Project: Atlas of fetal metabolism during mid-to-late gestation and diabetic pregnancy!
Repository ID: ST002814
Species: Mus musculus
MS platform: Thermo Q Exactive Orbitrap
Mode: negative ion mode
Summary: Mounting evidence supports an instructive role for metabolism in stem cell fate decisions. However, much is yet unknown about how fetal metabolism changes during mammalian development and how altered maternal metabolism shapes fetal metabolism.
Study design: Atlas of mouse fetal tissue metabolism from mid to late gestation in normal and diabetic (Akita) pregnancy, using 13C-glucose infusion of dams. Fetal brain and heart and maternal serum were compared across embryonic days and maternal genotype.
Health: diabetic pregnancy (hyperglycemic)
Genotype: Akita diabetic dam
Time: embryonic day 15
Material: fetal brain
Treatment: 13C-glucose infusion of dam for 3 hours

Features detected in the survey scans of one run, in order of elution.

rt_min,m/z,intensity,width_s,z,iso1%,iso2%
4.44,173.9829,1.2e5,31,-,-,-
4.44,115.0021,1.2e5,56,-,-,-
4.44,130.0462,9.7e4,19,-,-,-
4.44,153.0004,8.7e4,25,-,-,-
4.44,130.1011,7.8e4,25,-,-,-
4.44,372.1036,5.4e4,19,-,-,-
4.44,401.0865,4.3e4,13,-,-,-
4.44,152.9979,3.8e4,22,-,-,-
4.44,326.9929,3.7e4,13,-,-,-
4.44,130.0747,3.2e4,19,-,-,-
4.44,197.0209,2.7e4,31,-,-,-
4.44,324.0739,2.6e4,22,-,-,-
4.44,197.0044,2.5e4,19,-,-,-
4.44,160.9480,2.3e4,189,-,-,-
4.44,310.0217,2.1e4,13,-,-,-
4.44,144.9659,2.1e4,16,-,-,-
4.44,173.0806,1.9e4,34,-,-,-
4.49,325.9665,2.3e5,25,1,9,14
4.49,207.0763,1.4e5,25,1,13,-
4.49,193.0705,1.3e5,31,-,-,-
4.49,370.0913,1.2e5,19,1,32,-
4.49,152.0207,1.1e5,25,-,-,-
4.49,363.0891,8.9e4,19,-,-,-
4.49,130.0909,8.0e4,38,-,-,-
4.49,152.0516,7.0e4,28,-,-,-
4.49,169.0162,6.2e4,28,-,-,-
4.49,130.0899,5.3e4,35,-,-,-
4.49,373.1003,4.4e4,16,-,-,-
4.49,152.0135,4.1e4,22,-,-,-
4.49,182.9793,4.0e4,88,-,-,-
4.49,152.0091,3.9e4,31,-,-,-
4.49,106.9794,3.5e4,22,-,-,-
4.49,151.9904,3.1e4,22,-,-,-
4.49,130.0949,3.0e4,25,-,-,-
4.49,196.0716,2.9e4,25,-,-,-
4.49,152.0266,2.6e4,28,-,-,-
4.49,130.1053,2.5e4,28,-,-,-
4.54,218.0852,2.4e5,28,-,-,-
4.54,219.0886,2.2e5,31,-,-,-
4.54,160.0965,1.8e5,35,-,-,-
